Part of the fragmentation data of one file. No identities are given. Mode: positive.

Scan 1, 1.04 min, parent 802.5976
785.578  6, 767.581  2, 263.128  10
251.131  2, 237.111  11, 231.105  4
215.179  2, 211.094  2, 203.176  2
197.080  100, 189.163  2, 181.086  2
177.163  2, 173.136  3, 163.148  5
149.134  9, 135.117  8, 123.115  2
121.101  3, 109.099  15, 107.085  2
95.086  5

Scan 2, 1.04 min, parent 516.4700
481.389  2, 475.128  3, 444.349  1
374.107  1, 352.319  1, 290.301  1
259.249  1, 234.225  5, 222.188  1
206.190  100, 202.076  1, 189.159  5
181.099  1, 155.141  1, 123.119  1
105.068  2, 102.090  3, 101.074  3
101.064  2, 93.060  1

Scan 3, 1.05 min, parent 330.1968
248.116  6, 191.064  6, 182.062  6
182.049  1, 166.158  79, 149.070  3
123.118  3, 121.092  1, 110.099  2
102.055  2, 98.982  20, 97.102  1
93.071  2, 91.054  3, 84.080  100
69.069  2, 44.052  2

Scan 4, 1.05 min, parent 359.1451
342.110  13, 342.087  13, 341.104  4
149.025  4, 105.031  4, 95.082  4
91.052  100, 88.022  9, 79.055  4

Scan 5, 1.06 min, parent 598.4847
598.477  21, 581.446  13, 580.374  9
371.229  9, 329.302  21, 285.278  34
241.245  9, 177.114  65, 161.119  9
147.098  9, 141.167  9, 133.083  64
126.020  9, 121.103  4, 117.092  9
111.117  9, 111.111  4, 99.118  13
97.095  4, 89.058  100, 85.103  13
71.086  21

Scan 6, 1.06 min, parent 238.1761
205.044  67, 164.025  33, 159.062  33
154.142  29, 147.052  33, 137.042  33
135.071  29, 126.099  29, 126.049  33
115.040  67, 106.041  33, 106.025  33
95.085  67, 95.049  33, 87.043  67
81.064  33, 78.036  29, 59.047  100
57.065  33, 55.053  33, 53.041  29
41.044  33

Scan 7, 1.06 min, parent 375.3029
251.180  30, 250.174  91, 249.161  100
235.143  30, 223.145  22, 211.151  15
208.131  15, 207.120  15, 197.139  15
183.117  15, 157.101  15, 137.125  7
121.103  15, 115.037  15, 106.089  22
105.061  7, 95.086  7, 88.072  7
81.069  15, 69.069  94, 59.061  7
57.068  7

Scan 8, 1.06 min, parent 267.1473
267.150  5, 249.168  2, 209.107  2
179.066  2, 164.040  14, 149.073  5
146.043  1, 135.076  4, 133.078  100
117.069  4, 115.057  1, 105.076  2
98.982  6, 95.081  2, 93.071  2
87.047  2, 81.068  2, 81.046  1
57.033  2

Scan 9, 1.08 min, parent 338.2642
316.329  74, 296.313  24, 255.221  24
245.116  24, 213.160  21, 163.143  24
149.102  24, 128.017  50, 123.117  50
112.040  21, 111.116  24, 106.085  100
106.080  24, 101.059  24, 95.094  24
95.082  24, 88.053  24, 81.068  50
71.086  50, 69.068  50, 67.051  24
57.070  74

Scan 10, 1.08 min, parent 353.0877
221.019  17, 189.047  100, 165.047  37
133.073  3, 131.073  5, 130.069  3
126.014  3, 109.099  2, 97.105  2
95.083  3, 83.085  3

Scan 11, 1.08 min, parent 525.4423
500.446  3, 465.264  3, 448.419  54
448.401  59, 431.388  10, 430.398  3
406.411  17, 406.385  3, 397.311  3
377.381  14, 374.327  3, 205.211  3
149.074  100, 132.046  10, 128.107  3
123.108  3, 114.027  3, 111.060  3
102.040  7, 95.087  3, 78.038  3
72.045  3

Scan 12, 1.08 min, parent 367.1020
312.847  1, 235.041  3, 203.060  100
195.087  1, 170.078  1, 165.047  3
163.030  3, 159.120  1, 149.028  3
144.085  3, 93.071  1, 59.051  1

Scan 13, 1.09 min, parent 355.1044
355.107  7, 340.179  4, 337.221  7
267.001  7, 223.016  7, 211.156  3
191.063  100, 191.042  15, 189.048  11
179.028  3, 166.052  15, 165.043  18
165.036  7, 160.128  3, 145.076  4
139.074  3, 133.078  11, 131.072  4
109.100  3, 91.053  3, 69.067  3
57.031  3

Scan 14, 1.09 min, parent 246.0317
229.000  7, 219.012  7, 193.007  13
165.009  100, 151.114  6, 143.059  6
138.003  43, 136.067  7, 136.057  13
118.051  6, 113.058  6, 109.062  13
99.043  20, 97.063  6, 93.071  13
88.077  6, 79.052  6, 72.079  20
69.077  7, 67.056  6

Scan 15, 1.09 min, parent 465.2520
447.246  86, 429.243  28, 344.007  19
342.019  28, 283.211  37, 265.198  19
253.196  19, 223.153  19, 209.134  37
199.151  19, 195.118  19, 185.137  100
183.115  28, 171.119  28, 165.042  28
159.117  19, 133.104  19, 121.103  37
109.098  19, 105.071  19, 93.070  28
69.067  19

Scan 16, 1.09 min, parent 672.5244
672.520  100, 655.485  17, 509.461  51
497.373  17, 459.263  34, 441.274  17
345.288  17, 301.278  51, 301.251  17
284.270  34, 279.229  15, 257.250  85
257.241  34, 213.216  17, 161.121  17
159.106  17, 133.086  51, 117.089  34
111.117  15, 97.098  15, 85.098  34
73.066  17

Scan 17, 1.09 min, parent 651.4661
651.462  100, 633.624  2, 629.372  1
611.477  4, 595.468  1, 526.338  1
499.421  5, 413.206  1, 369.277  1
227.129  1, 59.066  1

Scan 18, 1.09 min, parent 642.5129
625.465  5, 485.362  100, 485.352  71
415.247  4, 385.261  4, 385.253  2
380.234  4, 329.309  7, 329.294  4
285.285  7, 255.225  4, 241.252  4
221.137  4, 205.140  4, 184.172  25
177.107  4, 133.086  9, 117.088  4
111.114  4, 97.096  2, 89.061  9
85.100  4

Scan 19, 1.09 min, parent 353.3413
221.024  16, 205.193  10, 189.044  78
177.154  10, 165.046  26, 149.138  10
126.021  100, 126.013  21, 123.114  26
121.097  10, 111.117  10, 109.098  26
106.085  10, 105.069  10, 97.102  10
95.086  26, 83.086  16, 81.068  26
71.086  38, 67.053  16, 67.051  5
57.067  16

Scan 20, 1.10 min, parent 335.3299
288.305  16, 277.084  14, 247.221  14
227.190  16, 200.075  16, 169.163  14
162.064  14, 137.095  14, 133.065  14
127.098  14, 121.109  16, 117.057  14
109.098  33, 100.985  14, 97.102  33
95.083  66, 93.071  33, 88.077  33
81.069  100, 69.067  49, 67.055  66
42.035  14

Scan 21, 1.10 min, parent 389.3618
317.324  8, 149.133  12, 137.135  8
135.118  31, 129.054  25, 123.115  32
121.100  50, 112.045  8, 111.116  41
111.042  8, 109.101  64, 107.085  8
101.059  10, 97.099  43, 95.086  100
83.086  32, 81.073  100, 71.085  33
69.070  34, 67.054  33, 57.070  8
43.053  8

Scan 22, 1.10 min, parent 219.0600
219.059  6, 201.042  3, 191.064  38
185.070  6, 178.054  6, 165.045  22
158.076  6, 150.021  3, 145.080  6
133.073  100, 132.065  6, 105.068  6
86.989  23, 80.054  3

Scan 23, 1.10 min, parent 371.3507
170.044  3, 147.115  7, 135.117  11
129.055  100, 123.116  14, 121.101  11
111.046  68, 109.102  11, 101.061  26
97.105  7, 95.082  18, 95.071  4
83.085  7, 81.067  11, 73.045  7
71.085  28, 67.061  4, 59.050  7
57.070  14, 41.041  4

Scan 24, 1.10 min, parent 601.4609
265.254  69, 263.240  41, 247.246  25
161.135  18, 149.131  35, 147.117  22
137.131  32, 135.115  44, 133.101  23
123.116  42, 121.104  53, 119.086  24
111.117  27, 109.099  48, 97.099  43
95.085  100, 93.068  19, 83.085  38
81.070  100, 79.052  24, 67.054  65
57.070  26

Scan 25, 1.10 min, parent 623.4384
623.439  100, 605.446  1, 605.377  1
459.145  1, 343.255  1, 339.277  1
337.281  1, 337.239  1, 309.206  1
259.245  1, 238.183  1, 207.178  1
172.076  1, 163.150  1, 159.113  1
131.087  1, 122.029  1, 119.083  1
95.086  1, 81.073  1, 76.020  1

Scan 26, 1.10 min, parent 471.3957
471.399  24, 427.388  3, 400.359  3
394.361  100, 352.361  9, 340.356  5
323.336  8, 149.076  97, 132.046  20
131.065  18, 123.121  3, 121.104  3
119.094  3, 114.034  8, 111.116  5
107.085  2, 102.038  11, 102.021  2
97.099  5, 95.087  5, 83.086  8
72.042  5

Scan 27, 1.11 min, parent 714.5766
696.540  100, 696.470  2, 678.547  2
678.511  2, 606.517  2, 564.487  3
537.500  2, 536.489  10, 520.507  5
519.484  2, 518.487  89, 518.452  2
506.499  8, 386.264  2, 386.242  2
328.320  5, 296.216  2, 236.204  2
208.206  52, 191.176  2, 161.066  1
160.063  8

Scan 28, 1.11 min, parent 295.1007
295.103  100, 280.099  2, 277.163  2
259.125  2, 245.224  2, 237.130  9
236.120  4, 234.096  2, 221.016  2
183.113  2, 165.013  2, 164.041  7
163.029  94, 157.041  2, 136.026  7
133.073  79, 132.062  4, 131.053  2
106.063  2, 103.058  2

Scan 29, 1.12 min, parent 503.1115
485.355  12, 485.333  4, 373.301  1
373.269  2, 339.066  2, 296.264  3
184.168  2, 175.031  3, 165.047  100
133.075  2

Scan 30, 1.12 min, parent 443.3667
399.335  13, 366.329  57, 324.318  7
324.311  3, 295.296  13, 221.225  7
214.032  17, 213.028  17, 165.105  3
149.073  100, 135.115  3, 133.075  13
132.048  17, 128.103  3, 123.116  13
115.078  3, 111.119  3, 109.104  20
102.040  17, 93.075  3, 83.087  7
67.055  3

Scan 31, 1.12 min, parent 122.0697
122.070  36, 107.072  36, 106.060  16
95.057  100, 93.058  16, 82.052  23
81.044  75, 79.050  29, 77.039  16
77.034  8, 68.050  16, 56.047  8
54.033  76, 53.011  20, 42.033  33

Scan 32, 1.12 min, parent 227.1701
167.057  9, 151.110  9, 149.132  9
123.080  21, 121.099  9, 119.083  9
109.099  100, 107.086  11, 100.111  57
97.067  9, 95.088  16, 93.068  11
81.068  7, 79.054  9, 71.050  18
69.070  11, 69.032  11, 67.056  16
55.054  9, 43.056  18, 43.017  39
41.039  9

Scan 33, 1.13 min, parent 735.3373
735.337  31, 708.332  1, 578.517  1
485.358  100, 184.172  7

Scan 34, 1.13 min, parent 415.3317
338.307  15, 316.320  4, 296.283  2
267.272  6, 267.256  2, 175.089  3
149.076  28, 135.074  2, 132.043  3
131.063  2, 123.119  1, 120.048  1
119.084  100, 114.037  1, 107.084  2
104.064  1, 102.038  4, 97.098  2
91.052  2, 83.083  1, 78.035  2
72.046  3

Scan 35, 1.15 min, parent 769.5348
769.537  28, 589.561  8, 497.285  23
273.260  12, 225.036  100, 217.192  6
208.011  34, 207.025  6, 203.176  7
191.180  6, 191.046  10, 177.166  7
174.023  7, 163.148  6, 149.133  11
137.131  5, 123.116  6, 121.101  11
109.102  11, 107.085  11, 95.085  9
81.070  7

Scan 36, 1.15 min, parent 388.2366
184.170  100, 166.157  3, 149.074  1
129.054  10, 111.046  5, 101.060  2
84.081  7, 71.085  3, 57.069  1
44.051  1

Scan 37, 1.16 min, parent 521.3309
485.358  100, 184.172  4, 102.090  3

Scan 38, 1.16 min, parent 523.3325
487.363  17, 485.356  100, 302.189  1
102.091  5

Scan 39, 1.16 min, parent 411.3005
393.309  7, 334.284  10, 317.234  7
311.234  29, 299.239  7, 292.260  7
269.188  7, 267.178  7, 253.199  10
235.018  7, 213.155  7, 191.126  7
190.127  7, 185.131  7, 157.101  10
150.142  7, 149.074  100, 133.102  7
132.045  7, 100.074  7, 83.087  7
69.069  10

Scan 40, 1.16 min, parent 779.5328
779.527  7, 761.480  1, 752.519  1
642.457  2, 642.421  1, 625.511  2
622.473  2, 620.459  2, 599.504  100
598.522  1, 598.481  4, 597.482  3
529.380  1, 472.280  1, 345.283  2
335.259  1, 203.018  3, 95.085  1

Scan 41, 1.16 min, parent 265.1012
223.973  7, 209.074  25, 202.104  30
196.970  4, 192.046  100, 180.047  4
165.032  4, 164.014  4, 160.038  6
159.067  21, 146.116  27, 146.060  12
145.051  7, 130.066  4, 123.114  6
102.090  11, 85.061  3, 84.078  6
81.070  4, 73.027  3, 57.069  4
44.049  3

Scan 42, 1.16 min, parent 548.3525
485.362  100, 102.089  4

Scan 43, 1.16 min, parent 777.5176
777.514  12, 750.518  2, 750.476  1
623.502  2, 622.486  1, 620.462  6
619.491  1, 605.559  2, 605.532  2
602.519  10, 602.495  3, 597.482  100
596.477  2, 472.270  1, 345.282  1
343.268  2, 343.255  1, 337.270  1
335.256  1, 263.244  2, 261.236  1
203.016  5

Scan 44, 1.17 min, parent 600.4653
583.451  34, 485.360  10, 485.335  6
415.260  12, 309.187  8, 301.272  6
257.251  30, 221.137  10, 213.222  8
205.140  4, 177.115  29, 169.192  8
161.122  4, 133.084  100, 111.120  4
97.105  4, 89.058  51, 87.043  8
85.102  6, 69.067  4, 57.070  4
45.034  8

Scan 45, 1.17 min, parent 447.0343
429.336  1, 429.298  3, 412.268  1
411.243  1, 399.279  1, 355.261  1
235.018  100, 229.124  1, 165.054  1
158.080  1, 149.025  5, 137.131  2
137.080  1, 99.118  2, 93.067  1
85.103  2, 81.069  1, 71.085  1

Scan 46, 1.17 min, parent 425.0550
407.302  2, 345.085  4, 213.034  100
163.146  2, 134.090  3, 131.060  4
123.115  2, 103.092  2, 102.089  6
81.072  3

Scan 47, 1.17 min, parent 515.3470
497.337  57, 385.287  79, 367.268  2
314.249  1, 308.255  100, 291.233  4
282.241  1, 266.249  7, 261.128  14
243.119  1, 237.219  13, 219.215  1
184.095  2, 159.059  2, 149.073  41
132.048  7, 131.065  3, 114.036  4
102.037  5, 78.035  2, 72.042  1
61.010  1

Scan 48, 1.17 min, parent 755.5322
738.487  2, 737.584  2, 601.518  100
600.483  1, 598.491  15, 598.460  6
597.483  3, 575.501  63, 574.499  1
485.358  3, 485.346  1, 345.301  1
341.306  1, 337.273  1, 317.241  2
265.248  1, 263.228  1, 261.215  2
243.212  2

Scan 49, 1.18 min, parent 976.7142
797.638  4, 764.483  2, 696.554  2
613.573  2, 599.486  2, 573.480  2
549.496  2, 536.478  2, 518.485  2
467.296  2, 401.265  2, 237.122  2
217.199  2, 203.185  2, 197.079  100
180.088  3, 177.174  2, 163.138  2
149.133  2, 137.132  2, 123.121  2
95.086  2

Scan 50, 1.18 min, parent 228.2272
128.124  11, 124.084  22, 123.081  11
109.098  22, 108.085  33, 101.115  22
100.106  22, 96.085  11, 95.085  91
95.079  45, 93.064  11, 88.071  11
83.082  22, 81.068  56, 69.070  100
69.031  22, 67.054  83, 57.072  33
55.059  33, 55.034  11, 43.017  33
41.037  11

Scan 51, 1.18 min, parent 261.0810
218.034  3, 184.094  7, 159.056  17
142.083  14, 141.045  7, 132.049  98
130.087  10, 130.029  3, 124.077  10
114.037  14, 113.058  10, 98.020  10
95.041  3, 88.021  47, 85.063  14
73.028  7, 72.044  100, 61.012  10
61.007  3, 55.016  7, 44.048  3
41.040  3

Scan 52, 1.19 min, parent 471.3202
471.316  100, 393.252  6, 369.214  6
303.218  6, 283.182  12, 277.215  6
271.206  6, 261.128  29, 211.159  6
208.103  5, 181.098  5, 175.056  6
165.044  12, 159.057  12, 155.117  5
104.045  5, 102.088  6, 85.063  18
81.070  5, 69.068  12, 59.059  12
45.029  6

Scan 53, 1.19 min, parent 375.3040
251.174  11, 250.172  45, 249.168  86
235.147  21, 223.149  50, 222.149  8
221.134  6, 211.149  11, 209.136  14
209.126  6, 197.130  6, 195.120  11
193.101  6, 182.107  6, 173.131  6
157.104  11, 157.097  8, 115.039  6
109.098  6, 95.086  8, 83.085  24
69.071  100

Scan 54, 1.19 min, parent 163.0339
136.021  7, 130.063  4, 119.058  1
117.059  2, 106.064  2, 92.051  2
89.060  1, 84.080  2, 80.049  2
78.046  2, 77.040  4, 57.070  19
55.053  6, 45.034  100, 41.039  25

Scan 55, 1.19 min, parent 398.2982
381.275  9, 363.265  5, 339.261  100
321.253  60, 304.222  5, 303.242  5
298.100  8, 296.250  44, 278.249  14
261.219  5, 216.146  11, 176.121  4
123.113  4, 121.103  4, 119.085  2
109.095  2, 107.084  4, 97.102  2
95.082  15, 81.069  7, 71.085  2
61.039  2

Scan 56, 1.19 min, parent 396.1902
396.195  11, 337.249  39, 337.233  11
319.234  61, 316.237  2, 302.202  2
296.103  61, 294.233  12, 294.223  9
277.208  2, 276.233  12, 259.205  2
256.078  14, 227.136  7, 216.146  100
209.128  3, 184.165  2, 176.115  31
155.117  7, 133.075  5, 83.083  2
69.069  13

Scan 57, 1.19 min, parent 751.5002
751.503  5, 734.481  4, 734.458  2
597.489  100, 596.464  7, 595.457  1
592.555  1, 571.466  9, 523.445  1
337.281  1, 335.256  2, 317.251  5
263.246  2, 261.220  7, 261.209  1
243.212  2, 203.020  1

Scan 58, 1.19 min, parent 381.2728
375.321  30, 363.259  30, 339.250  75
321.252  91, 304.231  45, 296.259  100
279.234  45, 261.230  30, 226.111  30
173.133  30, 167.110  30, 165.044  30
123.120  30, 109.099  30, 95.085  45
95.081  30, 85.063  30, 81.072  60
79.054  30, 67.058  30, 61.038  15
55.054  15

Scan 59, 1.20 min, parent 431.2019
413.363  8, 368.350  8, 326.216  8
266.967  8, 167.071  7, 149.062  8
143.079  7, 140.102  8, 133.061  33
124.112  7, 119.082  100, 113.060  17
111.049  8, 107.087  25, 105.071  8
105.068  8, 101.059  8, 98.978  8
91.054  17, 84.087  8, 83.047  17
59.059  7

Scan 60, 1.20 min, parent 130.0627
130.062  100, 128.049  3, 128.039  1
103.054  51, 102.047  1, 77.039  50
72.071  1, 50.018  1, 44.013  1
41.037  1
